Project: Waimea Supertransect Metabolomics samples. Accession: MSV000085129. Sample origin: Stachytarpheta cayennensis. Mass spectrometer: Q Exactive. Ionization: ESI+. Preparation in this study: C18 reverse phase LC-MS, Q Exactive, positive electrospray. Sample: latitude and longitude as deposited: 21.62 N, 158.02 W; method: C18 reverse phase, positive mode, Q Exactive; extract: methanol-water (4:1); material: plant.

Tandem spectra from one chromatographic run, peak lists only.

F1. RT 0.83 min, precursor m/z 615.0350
84.9603:23;98.9758:35;116.9861:19;124.9911:58;143.0016:99;161.0121:48;186.9913:60;205.0019:100;211.0277:13;223.0124:42;248.9916:91;255.0176:12;267.0022:35;299.0073:12;317.0175:26;361.0075:17;404.9975:89;423.0081:70

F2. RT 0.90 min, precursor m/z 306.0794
85.0290:3;126.0373:3;144.0478:23;174.0386:100;306.0790:20

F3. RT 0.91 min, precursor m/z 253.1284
81.0342:3;85.0290:100;87.0445:1;91.0396:3;97.0289:23;99.0444:4;109.0288:12;120.0810:4;127.0391:28;136.0759:2;145.0495:22;165.0543:1;182.0814:2;191.0890:2;203.0901:2;209.1003:4;235.1153:10;253.1263:98

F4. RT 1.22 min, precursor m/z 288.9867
84.9600:8;85.0293:4;90.9771:48;127.0391:100;136.9911:14;155.0016:27;173.0120:9;180.9809:19;186.9914:8;198.9915:10;217.0024:5;219.8984:4;220.9354:16;237.9081:18;242.9816:3;260.9923:4;265.9044:5;279.0017:8

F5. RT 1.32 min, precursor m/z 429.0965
118.9718:6;120.9873:4;132.9873:4;147.0393:11;161.0185:52;163.0340:1;175.0341:8;191.0291:11;229.1013:6;237.0003:6;237.0345:100;257.0962:1

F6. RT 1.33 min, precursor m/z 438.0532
90.9482:44;106.9429:18;130.9790:23;131.9505:20;161.9609:20;173.9974:22;194.0236:42;203.0003:35;219.9678:41;220.0027:100;245.9816:25;246.9899:21;247.9981:22;259.9973:24;290.0449:36;319.9461:24;319.9829:59;321.9987:24

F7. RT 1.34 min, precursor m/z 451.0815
120.9873:7;154.9692:7;161.0185:23;163.0341:2;183.0007:3;185.0162:3;187.0322:5;191.0289:2;197.0161:34;201.0108:5;203.0268:2;215.0527:8;237.0347:12;259.0164:100;269.0938:10;277.0291:1;277.0591:3;341.0782:3

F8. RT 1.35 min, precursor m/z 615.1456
114.9705:15;129.0226:21;132.9809:37;147.0329:29;150.9916:39;169.0018:5;187.0278:9;190.9865:28;205.0390:12;208.9971:42;231.0167:21;249.0282:100;267.0381:14;306.9989:8;307.0332:67;325.0450:8;347.0650:12;423.0828:39

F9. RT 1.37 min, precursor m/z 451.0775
98.9760:5;120.9875:5;154.9690:12;161.0185:23;187.0319:6;197.0162:34;197.0488:6;199.0273:3;201.0107:7;215.0556:7;217.0386:4;237.0341:12;241.0380:7;258.9828:3;259.0166:100;259.0481:9;269.0941:8;277.0590:11

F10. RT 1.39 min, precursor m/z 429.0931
117.9284:1;118.9718:6;120.9879:4;132.9870:6;136.8756:1;147.0393:11;161.0185:49;175.0346:7;191.0294:7;206.1018:1;217.0492:3;229.1032:4;236.9999:13;237.0344:100;257.8617:1;267.0833:2

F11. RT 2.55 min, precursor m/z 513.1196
95.0855:1;99.0740:1;104.9926:2;185.0428:3;201.1282:2;203.0533:1;207.0648:1;215.0318:3;219.1390:2;229.1232:1;247.1332:5;329.0593:2;337.0892:90;423.2640:1;445.1318:100;467.1158:2;513.1127:14

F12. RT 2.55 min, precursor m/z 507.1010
158.9968:12;219.0173:39;237.0073:9;237.0294:20;247.0576:100;263.0229:15;265.0685:36;281.0339:26;289.0225:22;303.0383:55;305.0333:30;323.0439:48;339.0385:26;341.0558:23;371.0651:13;443.0879:32;461.0965:41;507.1039:10

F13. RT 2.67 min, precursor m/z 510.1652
85.0290:2;91.9120:2;105.0703:11;107.0860:1;115.0547:1;121.1019:2;127.0386:2;133.0649:20;135.0535:1;137.0598:53;141.0190:2;145.0505:3;161.0597:100;165.1275:1;193.0860:81;243.8815:1;334.0901:4;456.9585:1

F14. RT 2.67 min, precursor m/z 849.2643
165.0543:22;166.0589:4;193.0500:9;201.1273:6;207.0660:11;215.0318:14;225.0760:11;226.0798:5;229.1229:6;231.1377:5;247.0583:5;247.1338:5;265.1422:5;266.1469:6;340.3498:4;427.1209:88;445.1320:100;445.1943:5

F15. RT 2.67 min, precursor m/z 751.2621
225.1113:6;347.1313:100;387.1621:10;422.9404:3;427.1199:13;538.8192:4

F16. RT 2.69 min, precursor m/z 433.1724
98.9758:8;116.9861:2;158.9964:12;177.0071:5;191.0314:39;199.0280:7;211.0345:1;219.0173:5;237.0279:2;245.0623:1;249.0796:2;265.0683:20;267.0902:4;363.0905:3;365.1054:4;369.1217:7;387.1336:9;433.1682:100

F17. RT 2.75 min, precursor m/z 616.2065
85.0288:3;109.0286:1;121.0646:1;127.0394:2;131.0488:1;135.0438:2;145.0496:1;149.0597:6;167.0704:1;177.0546:25;191.0698:6;195.0654:16;205.0856:2;209.0808:100;210.0848:4;211.0861:2;373.1811:1

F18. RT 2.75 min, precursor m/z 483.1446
85.0292:6;107.8773:3;109.1011:4;147.0441:26;149.0139:4;149.0605:6;177.0546:9;208.0859:4;209.0819:5;224.8470:4;224.8727:4;253.0796:4;453.1366:5;465.2095:13;483.1455:100

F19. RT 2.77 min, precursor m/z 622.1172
149.0601:5;159.0446:5;177.0548:18;191.0704:19;195.0651:15;209.0809:100;215.9721:8;233.9815:8;235.9764:10;263.9713:15;275.9926:47;277.0004:27;307.9979:43;311.9932:5;322.0128:8;378.0234:9;396.0336:14;410.0298:46

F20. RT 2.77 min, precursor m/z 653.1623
98.9753:13;158.9965:37;170.9965:11;185.0116:19;201.0067:16;219.0176:67;237.0273:21;261.0278:100;265.0390:12;279.0385:83;283.0485:10;321.0496:60;363.0612:12;385.0797:19;411.1994:39;469.1009:32;487.1104:16;607.1548:47

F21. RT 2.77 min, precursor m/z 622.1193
177.0546:22;185.9615:8;191.0705:20;195.0655:17;209.0808:100;215.9723:8;235.9759:12;263.9714:18;266.9944:7;275.9921:43;277.0006:30;307.9981:50;321.0054:7;322.0140:9;334.0141:7;378.0231:10;396.0362:11;410.0293:54

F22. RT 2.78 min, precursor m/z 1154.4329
85.0288:3;125.1504:2;127.0390:2;149.0600:6;177.0547:23;191.0702:24;195.0652:13;209.0809:100;415.4314:2;422.0330:2;494.6836:2;814.2952:2;1125.1017:2

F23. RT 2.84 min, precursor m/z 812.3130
121.0650:1;135.0440:1;149.0597:7;159.0439:1;177.0546:26;191.0702:14;195.0652:13;209.0808:100;227.0912:2;371.1332:1

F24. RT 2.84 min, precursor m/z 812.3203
135.0441:1;149.0597:7;159.0439:1;177.0546:24;191.0703:14;195.0652:13;209.0808:100;227.0912:2;371.1339:1

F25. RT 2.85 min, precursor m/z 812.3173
121.0652:1;135.0442:1;149.0598:7;159.0441:1;177.0547:24;191.0703:13;195.0652:13;209.0809:100;227.0912:2;371.1337:1

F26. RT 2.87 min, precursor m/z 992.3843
135.0442:2;149.0595:5;177.0546:21;191.0703:16;195.0654:11;209.0808:100;227.0919:2

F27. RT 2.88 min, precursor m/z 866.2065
177.0551:19;191.0702:38;195.0660:10;209.0808:100;235.9767:15;263.9716:39;275.9925:10;294.0031:14;298.0132:10;304.0031:12;307.9976:85;312.0294:11;321.0057:11;322.0151:20;340.0237:13;410.0297:83;442.0555:11;520.0875:20

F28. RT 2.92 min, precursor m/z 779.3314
217.0487:1;301.1256:11;329.1556:4;365.1207:1;373.1832:100;429.1367:17;429.1948:1

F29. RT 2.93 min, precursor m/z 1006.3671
114.8701:2;149.0599:5;164.8019:3;177.0546:23;191.0696:12;195.0660:8;207.0650:20;208.0685:6;209.0810:100;225.0109:2;518.3580:3;537.0002:3;664.4355:3;911.1194:3;961.2474:3

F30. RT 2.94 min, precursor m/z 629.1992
85.0290:11;159.0441:5;177.0547:16;191.0701:14;195.0655:12;209.0809:100;210.0851:11;237.0601:7;251.0231:6;265.0381:7;283.0496:6;307.0492:11;325.0606:6;327.0913:17;336.0964:7;345.1001:7;426.1283:65;445.1026:22

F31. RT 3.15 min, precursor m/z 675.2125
121.1013:1;168.0659:3;265.1096:7;297.1001:5;327.1613:5;359.1479:1;387.1813:16;391.1215:5;409.1339:2;419.1167:2;423.1084:1;449.1300:2;450.1340:7;451.1434:100;623.9050:1;625.1740:11;657.2009:5;675.2117:63

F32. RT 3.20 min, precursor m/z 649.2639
85.0289:4;158.9964:5;207.1389:5;209.0813:16;210.0847:11;225.0764:5;324.9911:5;365.1046:5;371.1679:8;397.1737:5;418.2849:4;455.2265:6;461.4128:5;469.2072:4;473.1976:7;487.2169:16;631.2444:5;649.2676:100

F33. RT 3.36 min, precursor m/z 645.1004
78.9948:2;119.0106:3;121.0648:3;121.1009:3;149.0967:2;163.0386:6;163.0755:3;181.0107:5;199.0215:11;259.0595:6;285.0413:4;293.0417:100;303.0495:5;375.0536:7;440.7405:3;446.7625:2;469.0735:28;544.4206:3

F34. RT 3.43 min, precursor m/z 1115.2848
85.0291:4;97.0289:5;121.0286:19;145.0290:2;163.0390:61;181.0499:3;269.0450:3;287.0545:4;289.0728:5;307.0815:3;313.0704:2;315.0496:19;325.0920:11;437.0840:2;451.1017:36;468.1004:2;469.1130:100;645.1382:3

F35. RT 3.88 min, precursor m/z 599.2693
137.0598:3;144.9878:4;172.9821:14;191.0700:2;201.0378:4;202.9923:8;203.0533:5;261.1817:9;383.1797:2;405.2243:28;407.2400:13;419.2048:3;421.2189:4;423.2349:100;441.1848:8;555.2784:4;581.2559:10;599.2657:69

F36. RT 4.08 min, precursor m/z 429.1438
159.0442:17;175.0387:11;189.0545:39;190.0624:24;191.0702:79;203.0523:9;205.0859:22;207.0652:26;217.0471:100;231.0629:11;249.0730:31;267.0827:13;319.0968:8;337.1075:12;347.0912:13;365.1023:26;379.1189:10;397.1284:26

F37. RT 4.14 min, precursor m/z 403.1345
107.0859:2;133.0235:3;147.0394:4;161.0184:31;163.0753:8;164.0788:10;175.0340:4;181.0857:4;182.0894:4;215.1016:2;219.0233:2;229.0811:100;243.0968:13;287.0864:11;313.1388:3;341.1337:21;385.1214:2;403.1334:6

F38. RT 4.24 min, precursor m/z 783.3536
88.9726:4;197.0217:17;198.0291:15;199.0373:15;229.0471:100;229.0688:7;230.0536:5;231.0628:21;351.2137:53;373.0682:16;377.1003:13;405.0944:29;423.1043:21;437.1212:93;455.1314:77;467.8070:6;541.4059:6

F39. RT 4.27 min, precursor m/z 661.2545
81.8781:5;119.9994:5;204.1565:5;287.0553:6;431.1719:14;435.1011:6;457.1538:7;472.1757:15;531.2261:7;558.2119:9;559.2174:28;611.1454:5;618.2311:25;619.2401:100;629.1580:8;661.2475:81

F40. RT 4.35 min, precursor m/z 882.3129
129.0367:6;133.9516:6;149.1910:7;153.1881:6;159.0441:10;182.0605:7;189.0541:15;191.0702:79;271.0612:7;365.1021:16;397.1279:100;415.1390:82;844.5400:7

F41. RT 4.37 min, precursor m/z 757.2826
179.9927:4;203.0531:8;271.0602:47;275.0764:6;308.3549:5;331.0650:12;397.0208:5;739.2825:15;757.2873:100

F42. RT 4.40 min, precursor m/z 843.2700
197.0204:13;198.0280:6;199.0364:8;203.0522:2;217.0468:8;229.0470:77;230.0533:1;231.0628:14;249.0736:2;271.0609:2;345.0736:1;373.0681:12;377.1003:3;405.0942:16;409.1242:3;429.1365:100;437.1204:34;619.2023:1

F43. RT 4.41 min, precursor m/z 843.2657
163.0769:1;197.0210:17;198.0292:6;199.0367:6;203.0524:1;217.0472:8;229.0471:80;231.0627:13;249.0733:3;345.0757:1;373.0682:13;377.0984:3;405.0948:15;429.1365:100;437.1208:39;542.2031:1;598.2506:1;787.7289:1

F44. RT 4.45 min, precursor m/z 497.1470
147.0444:2;189.0560:2;229.0488:5;230.0512:2;232.0652:2;257.0443:41;285.0392:100;286.0472:3;289.0711:6;303.0508:12;317.0652:19;323.0561:2;377.1029:2;429.1385:10;437.1221:3;461.3490:2;465.1193:3;497.1442:16

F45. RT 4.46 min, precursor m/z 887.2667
158.8412:3;197.0064:3;197.0209:14;198.0289:12;199.0364:8;203.8217:3;229.0471:100;231.0633:19;250.2137:4;253.2881:3;373.0697:17;377.0998:7;405.0947:27;423.1041:8;437.0624:3;437.1206:77;455.1314:72;730.4712:4

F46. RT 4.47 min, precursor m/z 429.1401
131.0492:1;159.0442:9;161.0595:1;175.0387:3;189.0544:8;190.0623:11;191.0702:34;207.0651:2;217.0471:13;221.0806:1;231.0629:2;249.0723:5;267.0841:2;337.1064:2;347.0898:2;365.1013:7;397.1283:7;429.1366:100

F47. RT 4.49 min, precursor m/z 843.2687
82.0763:5;121.1576:5;197.0210:14;199.0363:10;217.0475:9;229.0471:77;231.0632:12;279.9563:5;301.0710:22;373.0697:17;405.0949:7;429.1362:100;437.1219:35

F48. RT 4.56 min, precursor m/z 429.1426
159.0440:16;161.0598:5;175.0387:7;189.0546:15;190.0624:35;191.0703:47;207.0651:5;217.0470:16;221.0797:6;249.0710:4;277.0854:2;305.0803:3;319.0971:4;337.1059:5;347.0922:7;365.1023:11;397.1289:9;429.1365:100

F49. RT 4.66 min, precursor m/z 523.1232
183.0286:21;281.0809:6;307.0602:3;316.0580:3;339.0498:2;353.0649:2;378.0736:3;392.0883:3;393.0983:6;402.0728:5;417.0963:5;430.0671:4;445.0917:5;459.0713:12;473.0854:6;491.0971:100;505.1122:40;523.1212:3

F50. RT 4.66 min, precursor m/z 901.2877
197.0205:20;198.0283:13;199.0360:9;202.0602:3;229.0472:100;231.0628:18;345.0733:3;373.0682:16;377.0986:10;391.1158:7;395.1471:4;405.0943:22;419.1110:4;423.0991:9;437.1205:83;451.1371:20;455.1314:71;469.1479:18

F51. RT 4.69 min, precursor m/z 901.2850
197.0212:11;198.0291:17;229.0469:100;229.0690:6;231.0626:28;245.0769:7;373.0671:17;377.1013:10;391.1129:7;405.0928:26;407.3903:6;419.1097:9;423.1048:8;437.1211:83;451.1368:26;455.1318:88;469.1464:18;754.1787:6

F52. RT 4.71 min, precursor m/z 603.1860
159.0441:21;163.0761:5;173.0235:5;189.0544:5;191.0342:6;191.0701:100;192.0777:16;205.0492:27;273.0545:5;275.0710:11;287.0708:4;305.0812:11;333.0757:7;335.0908:5;351.0875:6;365.1031:4;395.1121:8;603.1829:9

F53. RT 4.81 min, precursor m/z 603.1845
132.0573:5;159.0444:16;163.0756:4;173.0230:23;177.0546:5;189.0555:4;191.0341:9;191.0703:100;192.0781:31;205.0496:38;275.0701:4;303.0650:5;305.0817:13;333.0753:7;335.0922:7;365.1028:5;367.1144:4;603.1868:4

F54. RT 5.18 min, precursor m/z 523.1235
183.0286:1;189.0550:2;190.0619:4;272.0307:1;273.0401:3;287.0546:17;288.0621:2;301.0339:14;301.0671:1;302.0413:3;315.0503:3;316.0577:100;317.0652:14;491.0973:52;505.1133:2;523.1215:3

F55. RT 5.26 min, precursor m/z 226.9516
84.9603:3;90.9771:100;97.0653:2;107.0494:2;114.9565:3;117.9801:2;121.0649:7;131.0493:3;135.0439:4;144.9571:2;144.9922:3;149.0598:17;158.9640:9;161.9697:3;163.0030:3;177.0545:25;195.0652:17;209.0808:12

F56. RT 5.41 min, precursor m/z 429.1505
159.0439:30;161.0605:3;175.0389:5;189.0546:30;190.0625:24;191.0701:100;193.0863:3;207.0644:3;217.0472:13;221.0803:22;231.0634:3;249.0727:6;309.6998:3;319.0951:4;337.1066:4;347.0918:5;365.1016:25;397.1286:29

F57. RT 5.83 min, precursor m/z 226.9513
84.9602:3;90.9771:100;107.0496:3;114.9566:3;116.9725:1;117.9798:2;121.0650:4;131.0495:1;135.0441:3;144.9922:3;149.0598:11;158.9640:8;161.9693:3;163.0019:3;167.0706:2;177.0545:16;195.0653:11;209.0808:9

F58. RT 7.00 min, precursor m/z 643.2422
309.7555:2;439.1425:4;440.1865:2;441.1918:16;467.1725:6;468.1790:8;469.1887:7;481.1500:3;496.1726:16;497.1820:3;527.2252:4;555.2236:32;583.2186:100;584.2221:2;586.2141:2;587.2531:3;615.2467:5;643.2453:68

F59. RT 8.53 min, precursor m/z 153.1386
79.9973:1;88.0047:1;89.0025:14;98.0076:4;100.0141:1;101.0115:2;112.0183:5;112.0872:1;117.9597:7;135.9703:3;140.9753:2;153.1386:100

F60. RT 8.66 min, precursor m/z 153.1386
79.9971:2;88.0048:1;89.0025:15;92.0066:1;97.0102:1;98.0078:4;100.0146:2;101.0118:4;111.0924:1;112.0183:6;112.0871:1;117.9597:7;118.9678:1;135.9702:3;140.9756:2;153.1386:100

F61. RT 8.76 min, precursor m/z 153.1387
79.9974:1;88.0049:1;89.0025:13;95.0609:1;96.0813:1;98.0077:3;100.0143:1;101.0114:3;111.0917:1;112.0183:4;112.0872:1;117.9599:6;118.9673:1;135.9700:2;140.9755:2;153.1387:100

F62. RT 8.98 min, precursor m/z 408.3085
81.0191:82;94.0268:32;95.0349:4;108.0425:11;122.0579:8;136.0736:11;150.0891:11;164.1045:17;178.1201:18;192.1357:13;206.1513:16;220.1666:5;221.1749:22;236.1627:5;248.1620:8;250.1775:100;266.1727:26;406.2937:6

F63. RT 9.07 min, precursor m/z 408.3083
81.0191:79;94.0267:30;108.0425:9;122.0581:6;136.0735:18;140.0613:5;150.0891:13;150.8145:5;164.1050:15;178.1210:13;192.1356:16;206.1521:16;221.1749:25;236.1623:9;248.1627:9;250.1777:100;266.1729:25;309.7450:8

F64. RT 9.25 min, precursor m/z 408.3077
81.0191:96;94.0267:38;108.0426:11;122.0580:10;136.0733:12;150.0885:18;164.1046:19;178.1202:18;192.1356:18;206.1521:18;220.1673:4;221.1750:30;236.1632:11;248.1625:8;250.1776:100;266.1720:21;362.8626:4

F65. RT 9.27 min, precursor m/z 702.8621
90.9772:38;95.8793:2;158.9641:55;170.7942:2;226.9514:100;269.1271:2;294.9398:3;362.9260:20;395.2934:2;430.9113:5;544.5697:3;573.4763:2

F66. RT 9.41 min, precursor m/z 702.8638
90.9771:42;158.9641:55;174.0918:2;182.9090:2;226.9514:100;294.9382:3;362.9277:15;430.9126:4

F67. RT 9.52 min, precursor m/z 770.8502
82.1111:2;83.9864:2;90.9772:38;102.9752:2;103.0053:2;158.9639:44;180.9696:2;226.9514:100;247.8092:2;279.3303:2;294.9395:3;362.9254:14;430.9125:5;460.4132:3;611.4885:2

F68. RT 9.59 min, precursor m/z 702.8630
90.9771:36;158.9640:54;226.9514:100;294.9384:3;362.9258:15;430.9122:4

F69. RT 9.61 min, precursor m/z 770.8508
90.9771:39;128.9506:1;158.9640:52;184.0735:2;226.9514:100;294.9396:4;362.9254:19;430.9145:10;464.1794:1

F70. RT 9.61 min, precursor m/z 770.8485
84.1089:1;90.9772:41;140.8443:1;157.9299:1;158.9640:53;184.0733:3;226.9514:100;294.9394:4;316.6674:1;362.9266:19;367.7352:1;430.9132:11;461.9453:1;494.1099:1;535.1841:2;543.2137:2;731.5390:2;751.8524:2

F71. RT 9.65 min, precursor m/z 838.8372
90.9771:34;105.0446:1;158.9641:50;226.9514:100;272.8238:1;294.9392:3;309.7213:2;362.9267:20;381.9325:1;430.9144:14;498.8994:2;626.4537:1;633.5392:1

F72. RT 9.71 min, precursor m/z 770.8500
90.9771:38;158.9641:50;226.9514:100;294.9397:4;362.9263:18;377.8311:1;430.9143:8;529.3205:1;726.1821:1

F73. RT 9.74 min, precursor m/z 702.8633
90.9771:39;158.9640:52;226.9513:100;294.9387:4;362.8834:1;362.9262:16;430.9135:4

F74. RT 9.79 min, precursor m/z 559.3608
76.0260:4;82.9456:6;90.9775:11;158.9640:8;190.8465:4;218.9205:13;226.9527:13;249.1110:12;253.2856:4;305.1354:9;311.2600:4;369.8858:4;383.8054:6;559.3606:100
